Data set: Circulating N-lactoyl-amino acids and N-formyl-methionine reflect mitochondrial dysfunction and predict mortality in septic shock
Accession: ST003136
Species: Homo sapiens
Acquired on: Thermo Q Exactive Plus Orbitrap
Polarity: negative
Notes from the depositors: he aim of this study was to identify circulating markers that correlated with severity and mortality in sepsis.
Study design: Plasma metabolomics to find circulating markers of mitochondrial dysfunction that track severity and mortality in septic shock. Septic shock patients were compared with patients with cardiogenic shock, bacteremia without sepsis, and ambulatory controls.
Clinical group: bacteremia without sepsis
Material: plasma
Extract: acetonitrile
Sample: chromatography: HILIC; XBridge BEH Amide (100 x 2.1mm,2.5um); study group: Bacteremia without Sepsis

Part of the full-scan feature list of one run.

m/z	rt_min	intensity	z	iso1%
454.919	5.49	4.4e5	-	-
356.940	5.49	3.9e5	1	15
433.906	5.49	3.8e5	-	-
604.866	5.49	3.6e5	1	17
648.854	5.49	3.6e5	-	-
108.013	5.49	3.0e5	-	-
354.925	5.49	2.7e5	-	-
882.765	5.49	2.6e5	-	-
552.896	5.49	2.5e5	-	-
842.830	5.49	2.4e5	-	-
205.990	5.49	2.4e5	-	-
436.906	5.49	2.4e5	-	-
237.953	5.49	2.4e5	-	-
90.046	5.49	2.3e5	-	-
552.877	5.49	2.0e5	-	-
531.883	5.49	1.7e5	-	-
650.851	5.49	1.7e5	-	-
240.952	5.49	1.6e5	-	-
884.764	5.49	1.5e5	-	-
134.944	5.49	1.5e5	-	-
650.875	5.49	1.2e5	-	-
690.809	5.49	1.2e5	-	-
644.800	5.49	1.1e5	-	-
159.055	5.49	1.1e5	-	-
412.908	5.49	1.0e5	-	-
353.163	5.49	1.0e5	-	-
391.896	5.49	1.0e5	-	-
438.904	5.49	9.6e4	-	-
435.905	5.49	8.8e4	-	-
340.927	5.49	8.3e4	-	-
290.089	5.49	7.6e4	-	-
171.139	5.49	6.4e4	-	-
489.873	5.49	6.0e4	-	-
592.831	5.49	5.6e4	-	-
136.040	5.49	4.8e4	-	-
228.028	5.51	3.5e5	-	-
143.970	5.51	2.8e5	-	-
256.947	5.51	2.5e5	-	-
187.109	5.51	1.7e5	-	-
844.828	5.51	1.4e5	-	-
189.112	5.51	1.3e5	-	-
293.919	5.51	1.2e5	-	-
201.017	5.51	1.1e5	-	-
510.885	5.51	9.8e4	-	-
534.883	5.51	9.4e4	-	-
199.038	5.51	8.9e4	-	-
314.931	5.51	7.6e4	-	-
129.092	5.51	6.7e4	-	-
534.923	5.51	6.4e4	-	-
886.741	5.51	5.0e4	-	-
283.995	5.53	7.7e5	-	-
678.912	5.53	4.9e5	-	-
582.934	5.53	4.5e5	-	-
157.001	5.53	4.3e5	-	-
577.926	5.53	4.1e5	-	-
169.002	5.53	2.7e5	-	-
718.848	5.53	2.5e5	-	-
612.972	5.53	2.3e5	-	-
205.090	5.53	2.1e5	-	-
620.871	5.53	1.9e5	-	-
680.913	5.53	1.9e5	-	-
776.890	5.53	1.8e5	-	-
675.902	5.53	1.8e5	-	-
579.925	5.53	1.7e5	-	-
609.962	5.53	1.7e5	-	-
437.938	5.53	1.6e5	-	-
442.946	5.53	1.6e5	-	-
187.997	5.53	1.4e5	-	-
375.009	5.53	1.2e5	-	-
369.008	5.53	9.1e4	-	-
296.919	5.53	9.0e4	-	-
285.086	5.53	8.3e4	-	-
139.000	5.53	8.3e4	-	-
715.838	5.53	8.2e4	-	-
551.881	5.53	7.6e4	-	-
338.969	5.53	7.4e4	-	-
980.741	5.53	7.4e4	-	-
102.038	5.53	6.3e4	-	-
258.945	5.53	5.0e4	-	-
330.898	5.53	4.9e4	-	-
342.971	5.55	7.2e5	-	-
172.012	5.55	6.7e5	-	-
514.995	5.55	6.1e5	-	-
414.008	5.55	6.1e5	-	-
440.948	5.55	6.0e5	-	-
191.007	5.55	4.4e5	-	-
319.041	5.55	4.2e5	-	-
175.012	5.55	4.0e5	-	-
316.031	5.55	3.7e5	-	-
511.985	5.55	3.5e5	-	-
170.033	5.55	3.1e5	-	-
92.048	5.55	2.9e5	-	-
538.925	5.55	2.8e5	-	-
170.043	5.55	2.8e5	-	-
147.017	5.55	2.6e5	-	-
481.947	5.55	2.6e5	-	-
424.917	5.55	2.4e5	-	-
339.961	5.55	2.3e5	-	-
326.940	5.55	2.2e5	-	-
419.016	5.55	2.1e5	-	-
244.994	5.55	2.0e5	-	-
344.969	5.55	1.6e5	-	-
172.001	5.55	1.5e5	-	-
190.025	5.55	1.4e5	-	-
119.045	5.55	1.3e5	-	-
582.914	5.55	1.3e5	-	-
484.938	5.55	1.2e5	-	-
523.968	5.55	1.2e5	-	-
522.894	5.55	1.2e5	-	-
540.924	5.55	1.0e5	-	-
411.913	5.55	9.6e4	-	-
102.064	5.55	8.4e4	-	-
285.993	5.55	7.9e4	-	-
288.983	5.55	7.6e4	-	-
453.906	5.55	7.3e4	-	-
386.961	5.55	7.3e4	-	-
388.978	5.55	7.3e4	-	-
213.039	5.55	7.0e4	-	-
97.977	5.57	4.1e5	-	-
521.970	5.57	4.1e5	-	-
168.078	5.57	3.9e5	-	-
263.095	5.57	3.4e5	-	-
91.022	5.57	3.3e5	-	-
219.038	5.57	3.0e5	-	-
363.972	5.57	2.5e5	-	-
425.991	5.57	2.3e5	-	-
211.024	5.57	2.1e5	-	-
358.053	5.57	2.1e5	-	-
456.030	5.57	2.0e5	-	-
619.947	5.57	1.5e5	-	-
89.038	5.57	1.1e5	-	-
554.006	5.57	1.1e5	-	-
329.035	5.57	1.1e5	-	-
171.006	5.57	9.6e4	-	-
158.082	5.57	6.8e4	-	-
168.018	5.59	5.0e5	-	-
265.995	5.59	3.7e5	-	-
112.052	5.59	3.3e5	-	-
299.088	5.59	3.2e5	-	-
156.968	5.59	3.0e5	-	-
157.003	5.59	2.5e5	-	-
222.048	5.59	1.2e5	-	-
230.018	5.59	1.2e5	-	-
461.949	5.59	1.2e5	-	-
427.012	5.59	1.2e5	-	-
212.065	5.59	9.8e4	-	-
158.922	5.59	8.8e4	-	-
97.965	5.59	6.3e4	-	-
100.041	5.59	5.7e4	-	-
310.126	5.61	4.0e5	-	-
296.901	5.61	3.6e5	-	-
316.145	5.61	3.0e5	-	-
157.123	5.61	1.3e5	-	-
266.055	5.61	1.2e5	-	-
131.059	5.61	8.5e4	-	-
90.010	5.61	8.1e4	-	-
546.824	5.61	6.0e4	-	-
179.038	5.63	7.0e5	-	-
268.104	5.63	5.1e5	-	-
201.124	5.63	4.5e5	-	-
131.035	5.63	4.0e5	-	-
274.124	5.63	2.4e5	-	-
350.870	5.63	2.3e5	-	-
221.031	5.63	2.0e5	-	-
238.093	5.63	1.8e5	-	-
196.926	5.63	1.8e5	-	-
139.994	5.63	1.6e5	-	-
93.010	5.63	1.6e5	-	-
311.098	5.63	1.5e5	-	-
286.060	5.63	1.4e5	-	-
265.075	5.63	1.3e5	-	-
181.072	5.63	1.1e5	-	-
211.075	5.63	1.1e5	-	-
267.090	5.63	1.1e5	-	-
448.847	5.63	1.1e5	-	-
245.054	5.64	5.2e5	-	-
252.893	5.64	3.8e5	-	-
287.077	5.64	2.0e5	-	-
218.026	5.64	1.8e5	-	-
296.882	5.64	1.2e5	-	-
150.023	5.64	7.1e4	-	-
134.036	5.64	6.2e4	-	-
157.062	5.64	6.1e4	-	-
87.020	5.64	5.7e4	-	-
352.867	5.64	5.3e4	-	-
122.036	5.64	4.5e4	-	-
199.001	5.66	6.6e5	-	-
156.007	5.66	5.7e5	-	-
318.096	5.66	4.5e5	-	-
174.017	5.66	4.3e5	-	-
327.153	5.66	3.9e5	-	-
116.960	5.66	3.8e5	-	-
212.160	5.66	3.7e5	-	-
236.861	5.66	3.6e5	-	-
129.019	5.66	3.2e5	-	-
203.104	5.66	3.1e5	-	-
160.949	5.66	2.6e5	-	-
155.046	5.66	2.5e5	-	-
147.030	5.66	1.9e5	-	-
99.009	5.66	1.7e5	-	-
